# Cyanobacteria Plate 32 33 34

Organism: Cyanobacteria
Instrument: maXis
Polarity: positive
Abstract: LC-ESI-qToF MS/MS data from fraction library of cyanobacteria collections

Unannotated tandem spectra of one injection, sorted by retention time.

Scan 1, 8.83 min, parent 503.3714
251.171 : 5, 309.284 : 7, 503.371 : 100

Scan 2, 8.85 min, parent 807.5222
183.112 : 4, 257.186 : 8, 311.273 : 4, 313.271 : 5, 329.173 : 5, 331.183 : 5, 333.204 : 22, 334.207 : 8, 335.207 : 4, 469.279 : 5, 470.278 : 5, 495.296 : 11, 496.292 : 6, 497.307 : 25, 498.307 : 4, 525.353 : 9, 525.412 : 4, 551.284 : 20, 552.287 : 6, 611.468 : 5, 803.486 : 6, 803.573 : 5, 804.492 : 14, 804.611 : 4, 805.436 : 4, 805.506 : 56, 807.521 : 100

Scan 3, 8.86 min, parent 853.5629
239.242 : 4, 313.273 : 4, 379.245 : 11, 380.246 : 8, 497.306 : 20, 498.320 : 4, 597.322 : 12, 725.391 : 4, 744.431 : 4, 783.482 : 4, 851.433 : 3, 851.494 : 5, 851.555 : 9, 853.564 : 100

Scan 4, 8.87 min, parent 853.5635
313.272 : 5, 317.196 : 3, 379.246 : 8, 380.249 : 4, 463.334 : 4, 497.307 : 11, 498.311 : 6, 508.408 : 4, 525.349 : 4, 597.324 : 6, 598.332 : 3, 755.497 : 3, 807.472 : 3, 850.553 : 4, 851.455 : 5, 851.537 : 9, 853.565 : 100

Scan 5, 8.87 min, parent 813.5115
159.115 : 7, 229.148 : 4, 257.190 : 5, 275.198 : 7, 313.273 : 9, 317.207 : 5, 333.249 : 5, 469.275 : 5, 519.290 : 15, 520.290 : 21, 535.283 : 5, 536.288 : 4, 587.451 : 4, 631.397 : 6, 636.406 : 6, 809.528 : 4, 810.460 : 4, 811.480 : 12, 813.511 : 100

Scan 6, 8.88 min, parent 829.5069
135.080 : 5, 145.099 : 5, 185.040 : 8, 243.083 : 8, 301.091 : 12, 311.156 : 5, 315.106 : 8, 349.234 : 5, 373.108 : 10, 385.183 : 12, 429.182 : 6, 455.195 : 7, 457.209 : 8, 469.200 : 7, 483.218 : 5, 511.285 : 5, 519.289 : 34, 520.296 : 14, 521.308 : 9, 523.265 : 6, 549.267 : 8, 551.284 : 5, 578.305 : 8, 591.314 : 14, 592.324 : 7, 612.469 : 6, 634.386 : 5, 662.398 : 13, 663.401 : 7, 691.403 : 10, 743.442 : 6, 811.493 : 19, 812.499 : 8, 827.500 : 15, 827.699 : 8, 829.506 : 100

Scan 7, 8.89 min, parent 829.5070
185.042 : 4, 243.085 : 6, 301.089 : 7, 315.103 : 5, 335.258 : 4, 371.170 : 5, 373.110 : 10, 385.184 : 9, 429.175 : 3, 457.204 : 5, 483.221 : 4, 509.241 : 5, 513.266 : 4, 519.291 : 16, 520.298 : 6, 523.249 : 3, 533.264 : 3, 551.279 : 3, 563.284 : 3, 578.304 : 6, 579.313 : 4, 591.315 : 11, 592.317 : 3, 619.347 : 3, 633.362 : 4, 647.377 : 4, 662.397 : 9, 663.404 : 3, 691.402 : 3, 692.404 : 3, 743.430 : 3, 744.439 : 3, 811.497 : 5, 812.498 : 5, 827.487 : 4, 829.506 : 100

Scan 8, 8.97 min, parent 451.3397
407.344 : 4, 451.340 : 100

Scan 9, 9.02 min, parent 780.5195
200.163 : 22, 201.170 : 13, 373.190 : 7, 451.341 : 6, 553.297 : 6, 607.383 : 5, 759.543 : 6, 777.475 : 14, 777.568 : 9, 778.477 : 9, 780.521 : 100

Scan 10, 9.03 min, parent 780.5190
185.043 : 9, 200.163 : 22, 201.166 : 10, 285.245 : 6, 301.090 : 8, 333.094 : 3, 349.234 : 8, 373.111 : 7, 385.180 : 5, 413.167 : 4, 423.342 : 4, 451.344 : 6, 469.277 : 17, 470.286 : 6, 479.373 : 5, 539.317 : 4, 551.269 : 4, 601.444 : 4, 644.372 : 5, 733.579 : 4, 761.473 : 5, 762.479 : 5, 776.574 : 5, 777.476 : 12, 777.571 : 14, 778.477 : 9, 780.522 : 100

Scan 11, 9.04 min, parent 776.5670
131.086 : 8, 145.100 : 7, 159.114 : 7, 200.164 : 100, 201.038 : 6, 201.166 : 20, 211.204 : 5, 241.189 : 7, 259.204 : 9, 285.240 : 26, 301.091 : 8, 313.275 : 7, 333.238 : 7, 335.256 : 14, 367.253 : 9, 376.312 : 12, 385.200 : 8, 439.342 : 10, 451.343 : 5, 452.334 : 5, 469.278 : 16, 535.466 : 9, 540.311 : 8, 541.300 : 14, 547.353 : 7, 560.291 : 5, 561.448 : 8, 577.455 : 6, 611.459 : 19, 612.467 : 14, 613.458 : 5, 756.500 : 6, 758.540 : 11, 773.497 : 7, 774.472 : 5, 776.569 : 14

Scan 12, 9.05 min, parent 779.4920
139.034 : 5, 148.120 : 5, 156.039 : 5, 185.041 : 15, 200.166 : 18, 201.037 : 8, 243.082 : 8, 285.243 : 6, 286.247 : 5, 301.089 : 22, 327.254 : 6, 333.203 : 5, 349.237 : 9, 367.247 : 5, 373.112 : 19, 374.116 : 5, 385.185 : 14, 395.245 : 6, 429.167 : 10, 433.320 : 5, 457.207 : 5, 469.278 : 20, 470.280 : 10, 513.264 : 7, 541.302 : 23, 555.304 : 11, 562.456 : 5, 583.334 : 5, 644.373 : 9, 652.428 : 5, 761.473 : 12, 762.486 : 6, 775.572 : 5, 776.575 : 5, 777.471 : 13, 779.490 : 100

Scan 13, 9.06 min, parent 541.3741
95.084 : 12, 121.103 : 8, 123.115 : 9, 149.131 : 11, 151.039 : 11, 157.013 : 9, 173.098 : 10, 175.023 : 10, 183.062 : 10, 187.058 : 10, 215.103 : 8, 236.243 : 10, 237.077 : 7, 237.239 : 8, 251.130 : 14, 261.108 : 10, 265.252 : 15, 267.122 : 7, 279.123 : 9, 283.117 : 9, 287.274 : 7, 297.131 : 100, 298.141 : 15, 305.286 : 8, 337.163 : 8, 353.202 : 12, 455.318 : 11, 473.324 : 9, 491.336 : 66, 492.338 : 19, 493.346 : 6, 509.347 : 16, 510.351 : 7, 520.501 : 9, 521.510 : 9, 522.519 : 9

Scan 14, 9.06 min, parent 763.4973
205.095 : 6, 285.240 : 7, 313.272 : 9, 317.206 : 8, 451.341 : 6, 469.274 : 26, 470.282 : 9, 535.290 : 13, 536.285 : 5, 761.487 : 8, 761.575 : 7, 763.495 : 100

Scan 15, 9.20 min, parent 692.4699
95.085 : 5, 149.132 : 5, 156.138 : 5, 200.165 : 10, 201.166 : 6, 219.098 : 5, 229.136 : 5, 238.253 : 3, 451.345 : 4, 514.483 : 3, 515.487 : 5, 688.518 : 4, 690.503 : 4, 692.470 : 100

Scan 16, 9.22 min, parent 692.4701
200.169 : 5, 201.167 : 5, 238.249 : 3, 497.476 : 4, 514.487 : 6, 592.160 : 8, 673.445 : 4, 692.468 : 100

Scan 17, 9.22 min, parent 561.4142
172.093 : 4, 285.244 : 5, 333.201 : 7, 559.396 : 25, 561.411 : 100

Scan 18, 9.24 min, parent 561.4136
147.116 : 4, 221.117 : 5, 275.212 : 6, 319.119 : 3, 324.229 : 3, 331.191 : 3, 559.400 : 12, 561.413 : 100

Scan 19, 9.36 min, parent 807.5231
137.093 : 2, 177.126 : 4, 239.240 : 4, 261.227 : 2, 270.178 : 2, 301.089 : 3, 313.276 : 3, 314.278 : 3, 333.206 : 6, 335.211 : 2, 335.259 : 2, 371.179 : 3, 469.277 : 4, 495.293 : 4, 496.291 : 5, 497.309 : 29, 498.308 : 9, 551.280 : 12, 552.291 : 4, 567.307 : 2, 582.335 : 2, 613.483 : 3, 623.375 : 2, 627.457 : 2, 637.395 : 2, 677.416 : 2, 679.405 : 7, 681.395 : 2, 695.434 : 4, 719.433 : 7, 720.439 : 2, 759.462 : 6, 760.467 : 4, 761.463 : 2, 805.506 : 31, 807.524 : 100

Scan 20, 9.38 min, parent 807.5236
97.031 : 4, 109.100 : 5, 173.127 : 4, 239.229 : 4, 301.090 : 8, 313.273 : 6, 331.188 : 5, 333.204 : 10, 335.250 : 6, 341.271 : 5, 495.295 : 8, 497.308 : 22, 498.317 : 4, 507.404 : 3, 519.288 : 4, 551.281 : 10, 577.368 : 3, 609.441 : 4, 613.485 : 5, 674.537 : 4, 679.407 : 11, 680.406 : 3, 681.412 : 4, 709.452 : 4, 717.449 : 5, 719.436 : 10, 720.436 : 5, 721.426 : 3, 759.466 : 5, 760.458 : 7, 787.492 : 5, 805.354 : 3, 805.506 : 47, 805.618 : 8, 805.778 : 4, 807.523 : 100

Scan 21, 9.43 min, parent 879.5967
160.079 : 3, 216.142 : 100, 217.144 : 20, 218.138 : 5, 879.595 : 16

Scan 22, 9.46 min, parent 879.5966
160.079 : 6, 216.141 : 100, 217.144 : 18, 218.139 : 2, 314.281 : 2, 877.533 : 2, 879.593 : 14

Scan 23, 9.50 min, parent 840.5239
216.142 : 65, 217.144 : 35, 218.139 : 18, 219.143 : 4, 277.205 : 5, 625.395 : 16, 627.413 : 5, 651.404 : 17, 836.571 : 8, 837.580 : 8, 838.553 : 6, 840.526 : 100

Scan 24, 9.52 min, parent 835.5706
216.142 : 100, 217.145 : 18, 218.138 : 5, 705.417 : 2, 831.523 : 4, 832.525 : 5, 833.525 : 3, 835.570 : 12

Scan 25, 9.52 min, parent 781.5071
133.098 : 6, 137.130 : 7, 145.104 : 6, 185.040 : 5, 243.082 : 5, 261.146 : 5, 269.167 : 6, 285.163 : 5, 285.242 : 9, 301.090 : 6, 302.097 : 6, 313.273 : 9, 373.107 : 7, 385.184 : 7, 401.139 : 5, 465.352 : 10, 469.280 : 18, 470.286 : 7, 497.302 : 5, 539.310 : 7, 541.295 : 15, 555.306 : 8, 584.508 : 6, 585.438 : 5, 602.528 : 7, 612.400 : 6, 641.390 : 6, 645.379 : 6, 665.427 : 5, 693.412 : 42, 694.419 : 13, 763.502 : 7, 764.511 : 10, 778.580 : 6, 779.510 : 16, 781.507 : 100

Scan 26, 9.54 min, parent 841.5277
216.140 : 21, 217.147 : 27, 218.137 : 16, 285.238 : 7, 465.352 : 17, 625.392 : 10, 651.401 : 18, 652.413 : 15, 838.571 : 13, 841.531 : 100

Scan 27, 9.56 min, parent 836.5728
216.141 : 100, 217.145 : 25, 315.110 : 3, 375.283 : 3, 522.307 : 3, 563.529 : 5, 639.511 : 4, 651.405 : 4, 787.491 : 4, 832.529 : 6, 833.539 : 9, 834.530 : 5, 836.581 : 6

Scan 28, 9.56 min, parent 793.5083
119.086 : 11, 134.105 : 7, 135.116 : 7, 160.075 : 5, 216.140 : 100, 217.142 : 9, 218.143 : 7, 229.145 : 7, 231.207 : 7, 267.154 : 6, 285.237 : 10, 309.278 : 8, 313.279 : 7, 337.275 : 12, 351.252 : 10, 611.463 : 5, 612.477 : 10, 623.376 : 5, 629.479 : 10, 761.475 : 4, 773.506 : 8, 791.467 : 11, 791.538 : 11, 793.508 : 24

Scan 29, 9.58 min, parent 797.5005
216.142 : 20, 217.144 : 14, 218.139 : 19, 219.142 : 8, 291.193 : 21, 313.276 : 25, 314.277 : 8, 335.260 : 8, 365.236 : 7, 367.244 : 7, 507.412 : 8, 581.368 : 33, 582.371 : 16, 603.459 : 16, 604.466 : 5, 605.458 : 8, 605.499 : 5, 607.380 : 26, 608.386 : 22, 621.460 : 7, 761.479 : 28, 762.484 : 7, 793.526 : 6, 794.486 : 9, 794.544 : 8, 795.493 : 6, 795.544 : 7, 795.611 : 6, 795.918 : 10, 797.502 : 100

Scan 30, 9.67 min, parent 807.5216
159.117 : 6, 185.040 : 9, 240.235 : 5, 243.082 : 11, 259.208 : 8, 301.213 : 8, 313.272 : 13, 335.216 : 10, 335.258 : 15, 352.260 : 7, 469.273 : 5, 497.304 : 19, 498.316 : 12, 507.403 : 16, 541.305 : 7, 542.295 : 5, 549.284 : 10, 611.473 : 12, 613.484 : 5, 629.465 : 5, 719.431 : 5, 789.509 : 6, 804.502 : 5, 805.506 : 66, 807.522 : 100
